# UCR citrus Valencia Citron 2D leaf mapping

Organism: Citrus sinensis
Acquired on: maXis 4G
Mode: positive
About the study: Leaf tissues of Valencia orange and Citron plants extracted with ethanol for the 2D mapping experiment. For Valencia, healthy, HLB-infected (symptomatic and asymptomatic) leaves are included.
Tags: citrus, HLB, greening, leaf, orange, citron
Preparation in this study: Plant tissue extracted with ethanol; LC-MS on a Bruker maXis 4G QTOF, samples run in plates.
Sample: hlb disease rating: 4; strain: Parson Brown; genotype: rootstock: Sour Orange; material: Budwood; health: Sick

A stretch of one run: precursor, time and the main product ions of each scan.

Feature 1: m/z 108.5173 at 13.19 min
MZ	int
88.006	999
94.063	787

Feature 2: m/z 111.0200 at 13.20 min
MZ	int
97.010	999
88.005	744
106.015	623
109.019	214
107.011	191
98.008	150
100.012	116
101.010	102
83.989	50
100.996	50
78.999	47
93.007	42

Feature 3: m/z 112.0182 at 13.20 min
MZ	int
97.010	999
106.014	974
98.006	367
109.020	285
107.013	215
88.002	171
110.019	160
89.003	116
99.005	95
100.013	91
98.072	84
105.853	80
106.983	70
91.008	67
79.998	57
108.953	48
108.986	46
110.059	42

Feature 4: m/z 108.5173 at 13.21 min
MZ	int
106.015	999
98.008	930

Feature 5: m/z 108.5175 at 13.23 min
MZ	int
98.011	999

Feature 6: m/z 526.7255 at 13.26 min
MZ	int
190.902	999
184.890	151
226.947	131
208.910	128
323.032	111
158.968	102
392.798	93
121.035	87
190.871	87
394.176	84
138.055	79
217.064	79
231.125	76
382.293	76
412.730	76
464.190	76
190.044	73
460.788	73

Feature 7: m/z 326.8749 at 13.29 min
MZ	int
90.977	999
158.964	788
261.895	427
279.908	334
286.908	286
233.901	233
220.861	167
256.888	167
235.891	150
217.896	141
165.171	136
281.898	128
282.991	128
190.878	119
237.109	119
271.089	119
155.087	114
302.822	114

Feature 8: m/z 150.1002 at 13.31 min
MZ	int
150.101	999
133.076	235
82.941	133
109.067	109
80.049	101
134.059	77

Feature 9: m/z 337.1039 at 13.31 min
MZ	int
337.103	999
190.903	113
169.067	62
253.044	55
158.958	45
282.941	43
239.109	41
128.953	40
198.990	36
295.258	36
300.008	34
279.015	32
314.990	32
272.871	28
227.226	26

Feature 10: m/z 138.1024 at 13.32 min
MZ	int
138.100	999
116.970	134
120.082	79
111.054	72
81.059	59

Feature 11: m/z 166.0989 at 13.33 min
MZ	int
166.099	999
124.087	561
148.085	184
125.074	174
108.084	103
83.060	97
109.104	77
108.049	71
123.094	68
149.080	64
151.059	61

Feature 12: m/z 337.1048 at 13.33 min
MZ	int
337.105	999
125.068	68
294.003	63
156.993	61
150.082	55
158.072	49
291.223	49
167.921	44
203.058	44
290.883	44
80.947	42
279.088	42
260.043	38
299.164	38
294.230	34
321.329	32
335.229	32
335.185	23

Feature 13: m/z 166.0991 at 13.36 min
MZ	int
166.099	999
124.089	529
125.080	290
148.091	193
120.971	93
124.115	93
152.134	75
96.079	68
107.058	65
135.091	56

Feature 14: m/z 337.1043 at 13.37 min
MZ	int
337.102	999
335.225	156
80.948	152
167.924	149
321.167	103
306.867	92
270.974	89
296.862	85
97.061	81
97.099	78
144.991	78
200.954	78
335.132	78
288.876	74
250.909	71
332.905	67
335.109	60
289.801	46

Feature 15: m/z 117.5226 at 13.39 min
MZ	int
111.134	999
76.926	766

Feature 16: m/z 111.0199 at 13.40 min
MZ	int
97.009	999
106.015	904
88.004	448
109.017	166
101.013	136
107.011	113
105.069	104
89.004	95
93.955	71
94.065	62
93.124	53
101.947	44

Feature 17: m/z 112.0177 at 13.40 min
MZ	int
97.009	999
106.013	578
98.008	426
110.019	291
109.019	136
88.007	94
107.015	60
100.015	58
89.003	48
112.020	43
102.954	41

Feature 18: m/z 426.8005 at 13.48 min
MZ	int
90.977	999
258.891	270
158.971	181
310.826	137
320.852	133
288.835	124
407.229	119
224.862	110
380.310	110
190.897	106
192.897	97
184.891	93
191.895	93
221.139	93
382.156	93
383.852	88
384.750	88
386.018	88

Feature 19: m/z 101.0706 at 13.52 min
MZ	int
101.071	999
98.005	46

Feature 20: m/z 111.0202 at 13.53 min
MZ	int
97.010	999
106.015	814
88.004	674
98.005	317
111.020	247
100.014	125
109.015	75
89.000	73
99.900	44

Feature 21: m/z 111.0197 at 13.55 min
MZ	int
97.009	999
106.013	301
88.004	264
111.018	212
107.013	131
78.999	102
109.020	93
98.007	56

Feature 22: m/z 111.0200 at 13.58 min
MZ	int
97.010	999
106.014	502
98.006	435
88.006	391
107.014	235
109.019	223
100.012	176
89.001	94
87.001	79
86.939	59
96.880	37

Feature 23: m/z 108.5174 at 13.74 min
MZ	int
108.521	999
99.510	551

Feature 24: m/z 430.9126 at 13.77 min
MZ	int
226.949	999
90.977	630
158.963	309
294.932	182
428.306	166
107.967	163
208.990	143
232.893	135
356.979	119
184.892	111
192.898	107
196.865	99
209.090	99
226.885	99
290.827	99
320.856	99
80.950	91
243.093	91

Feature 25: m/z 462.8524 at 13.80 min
MZ	int
226.950	999
90.977	424
158.964	390
326.875	139
461.225	106
296.138	100
216.876	91
298.101	88
238.907	85
322.849	85
216.926	82
262.869	82
421.125	82
455.985	82
374.245	79
380.982	79
208.914	76
422.975	76

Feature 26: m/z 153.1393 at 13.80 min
MZ	int
153.137	999
135.091	115
137.095	87
110.062	61
117.036	58
125.084	58
135.055	49

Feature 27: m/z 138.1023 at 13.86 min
MZ	int
138.099	999
116.973	184
98.099	171
133.970	90
122.077	73

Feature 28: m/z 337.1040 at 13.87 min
MZ	int
337.105	999
107.963	87
97.101	71
335.173	65
214.096	62
219.001	60
267.855	60
271.870	54
291.218	54
215.135	49
254.147	43
202.902	41

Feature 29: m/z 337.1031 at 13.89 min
MZ	int
337.102	999
158.963	114
180.968	86
334.935	84
269.877	77
86.063	75
179.106	56
201.027	56
296.331	54
184.167	47
248.121	42
270.963	37
276.980	28

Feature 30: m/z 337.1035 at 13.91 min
MZ	int
337.104	999
282.238	112
270.984	103
197.904	93
319.277	83
231.121	79
275.115	79
184.886	73
233.904	73
170.151	69
294.203	66
334.990	66
90.970	63
203.052	56
335.218	56

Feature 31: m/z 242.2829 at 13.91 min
MZ	int
202.998	999
133.973	785
176.935	785
175.035	761
199.233	666
117.071	618
85.104	595
106.954	595
188.055	547
197.985	547
186.067	476
90.979	452
127.111	452
83.087	428
160.951	404
158.957	381

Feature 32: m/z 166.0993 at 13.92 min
MZ	int
166.098	999
124.087	188
148.084	155
80.947	111
98.960	65
107.058	65
123.067	65
149.072	65
123.089	61
125.070	61
85.038	55
84.065	44
135.068	38
106.067	32
125.831	26

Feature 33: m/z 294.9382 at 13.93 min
MZ	int
226.954	999
158.963	717
90.975	705
80.949	274
293.182	178
244.953	137
254.288	133
236.244	129
171.119	116
251.105	116
256.288	108
266.092	108
189.100	104
139.136	100
228.881	100
115.962	95
176.967	91
214.112	91

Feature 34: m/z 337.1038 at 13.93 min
MZ	int
337.102	999
267.276	66
110.092	64
184.172	64
269.710	64
124.086	57
128.999	57
290.881	57
87.046	55
135.000	55
107.964	51
88.070	49
335.274	49
184.893	46
296.328	46
335.209	46
87.974	44
206.913	42

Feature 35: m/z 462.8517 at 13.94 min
MZ	int
226.950	999
90.976	475
158.964	330
294.940	150
226.909	105
402.798	102
184.887	100
210.070	95
262.120	92
326.873	82
227.963	77
256.964	75
235.115	72
421.048	72
416.955	70
144.923	65
324.136	62
415.702	62

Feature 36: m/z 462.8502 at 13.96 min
MZ	int
226.950	999
158.963	494
90.976	393
252.873	109
267.984	98
298.886	85
323.111	82
326.874	77
80.946	66
184.889	66
227.951	66
395.146	66
82.942	64
150.973	64
243.849	61
260.944	61
294.938	61
172.970	58

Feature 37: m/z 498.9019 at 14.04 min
MZ	int
226.953	999
90.974	362
362.926	287
158.965	211
294.920	173
414.971	160
226.913	152
444.876	152
291.122	126
323.157	126
455.818	126
496.337	122
82.943	118
87.041	118
306.888	118
227.951	114
252.878	114
388.858	110

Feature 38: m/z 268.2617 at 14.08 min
MZ	int
268.260	999
226.251	228
228.128	102
227.251	91
158.984	81
90.974	70
184.890	49

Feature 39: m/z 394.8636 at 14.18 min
MZ	int
90.976	999
226.946	443
158.964	195
393.207	161
91.982	135
206.885	133
107.968	113
227.955	90
392.697	87
228.869	79
240.972	79
393.299	71
284.811	59
393.135	59
227.237	54
281.139	51
300.822	51
321.963	51

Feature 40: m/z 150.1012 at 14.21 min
MZ	int
150.100	999
80.950	420
110.071	132
133.083	105
141.064	101
133.936	97
122.085	89
82.947	82
126.069	54

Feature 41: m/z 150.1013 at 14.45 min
MZ	int
150.100	999
80.948	634
134.071	299
82.945	174
105.036	141
133.047	124
96.062	116
133.969	116
133.071	91
124.956	79
110.083	70
123.972	70
124.085	46

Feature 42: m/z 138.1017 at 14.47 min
MZ	int
138.103	999
97.077	43

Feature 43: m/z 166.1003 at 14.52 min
MZ	int
166.099	999
125.078	190
83.068	108
124.087	100
148.083	69
150.060	47
107.969	41
121.971	39
148.058	39
148.102	31
110.078	27

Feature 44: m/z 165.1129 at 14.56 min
MZ	int
165.111	999
124.088	146
125.081	108
147.093	108
148.089	80
124.113	65
83.062	63
149.072	63
123.089	60
136.045	58
126.087	50
137.107	40
107.060	33
148.007	33
148.062	33

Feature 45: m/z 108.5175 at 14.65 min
MZ	int
98.013	999
106.015	925
97.009	746
100.860	403
87.004	373
96.010	313
77.998	254

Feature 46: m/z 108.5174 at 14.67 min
MZ	int
98.013	999
96.010	245
88.005	189
107.013	169
106.017	151
100.018	127
89.005	125
89.948	107
87.003	93
97.009	93
93.010	82
78.002	67
104.994	67
106.054	40
87.097	38
98.942	31

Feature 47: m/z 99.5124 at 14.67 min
MZ	int
97.010	999
88.004	240
98.006	183
89.002	55
87.006	43
92.949	35

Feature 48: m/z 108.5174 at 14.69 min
MZ	int
98.014	999
87.005	711
96.008	409
97.010	178
107.017	163
88.004	134
87.100	115
95.033	110
82.015	81
86.007	81
104.014	81
106.015	81
82.998	73
105.014	73

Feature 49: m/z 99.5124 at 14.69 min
MZ	int
97.010	999
88.004	531
89.003	89
96.008	84
98.007	66
93.002	43
88.027	32

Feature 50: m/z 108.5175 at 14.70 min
MZ	int
87.004	999
96.011	341
98.012	255
86.007	146
104.034	83
95.032	82
99.014	77
106.015	70
105.014	63
97.011	55
105.994	51
98.127	47
105.095	47
90.947	40
82.016	38
100.022	38
86.981	36
86.026	35

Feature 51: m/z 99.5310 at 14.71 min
MZ	int
97.009	999
88.005	498
96.009	364
88.024	258
98.007	240
87.004	204
90.946	99
89.004	90
78.999	44
97.050	44
88.074	32

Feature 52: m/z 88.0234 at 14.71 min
MZ	int
75.999	999
78.002	638
86.006	638

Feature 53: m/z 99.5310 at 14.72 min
MZ	int
97.010	999
96.010	889
88.005	538
87.004	437
97.029	293
98.007	196
89.002	77
96.930	75
77.999	57
79.017	52
90.977	44
88.074	38

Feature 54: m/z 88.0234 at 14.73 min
MZ	int
86.007	999
86.020	416

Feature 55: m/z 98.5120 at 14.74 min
MZ	int
87.004	999
96.009	665
97.009	165
90.948	90
88.022	62
95.012	50
87.882	48
90.036	34
88.005	32

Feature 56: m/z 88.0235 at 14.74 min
MZ	int
78.001	999
86.008	999
86.027	376

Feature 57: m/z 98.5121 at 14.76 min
MZ	int
96.009	999
87.005	818
90.948	114
86.006	83
97.005	56
77.999	55
95.014	47
77.002	31

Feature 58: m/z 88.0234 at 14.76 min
MZ	int
86.007	999
77.999	587
88.020	188
77.985	141
78.979	88

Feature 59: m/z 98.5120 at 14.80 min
MZ	int
87.004	999
96.010	862
77.999	111
86.008	37
90.948	33

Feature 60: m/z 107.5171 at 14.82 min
MZ	int
86.006	999
95.011	486
87.003	329
96.013	290
104.040	102
90.949	74
77.999	68
98.009	66
99.940	66
96.973	64
98.947	51

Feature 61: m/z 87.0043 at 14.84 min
MZ	int
86.006	999
87.004	220
86.508	186
86.967	70

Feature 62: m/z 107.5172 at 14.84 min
MZ	int
95.012	999
86.007	841
104.013	122
99.018	119

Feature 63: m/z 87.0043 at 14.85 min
MZ	int
87.004	999
77.001	611

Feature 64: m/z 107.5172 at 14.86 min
MZ	int
86.006	999
95.010	751
97.005	194
87.001	142
86.022	139
98.015	109
103.959	97
94.983	79
97.951	70
99.939	61
97.915	48

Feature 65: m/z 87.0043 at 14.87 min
MZ	int
86.006	999
87.005	290
85.946	79

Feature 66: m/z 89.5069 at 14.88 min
MZ	int
87.005	999
77.998	40
86.008	35

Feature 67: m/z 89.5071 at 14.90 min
MZ	int
87.004	999
78.000	79
86.008	41

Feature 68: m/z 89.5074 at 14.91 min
MZ	int
87.004	999
78.000	61

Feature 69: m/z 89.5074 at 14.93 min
MZ	int
87.004	999
78.000	49
86.008	38

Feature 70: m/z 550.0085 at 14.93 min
MZ	int
526.992	999
115.960	260
527.491	258
133.969	213
538.505	175
525.994	174
527.996	61
151.979	57
537.504	57
247.926	56
539.022	53
545.961	48
250.909	48
499.758	47
448.236	45
131.975	44
184.946	43
321.926	42

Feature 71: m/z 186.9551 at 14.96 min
MZ	int
181.950	999
163.940	483
118.941	392
128.946	320
114.970	318
136.952	246
184.971	180
135.945	176
141.961	169
145.931	147
125.961	135
159.965	133
117.979	126
182.953	126
90.950	115
119.974	108
97.968	97
153.959	92

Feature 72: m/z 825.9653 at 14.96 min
MZ	int
825.970	999
581.937	370
597.075	198
821.945	163
708.861	158
821.999	158
457.215	150
449.920	145
229.927	128
270.938	128
539.952	128
218.970	123
228.889	123
426.905	123
770.089	119
323.927	114
469.927	114
579.943	114

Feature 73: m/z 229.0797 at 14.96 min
MZ	int
163.939	999
186.956	750
181.951	622
204.967	426
145.929	402
129.072	274
128.952	263
157.065	242
118.944	238
213.055	235
142.969	220
92.059	192
189.054	178
141.957	167
175.035	156
114.974	153
91.053	142
158.075	135

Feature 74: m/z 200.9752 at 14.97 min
MZ	int
158.960	999
114.971	932
128.951	687
176.972	559
158.002	376
146.959	351
153.955	346
108.958	289
135.946	235
100.942	200
177.974	185
90.947	171
131.975	146
117.934	134
106.988	126
115.976	126
133.975	126
124.966	116
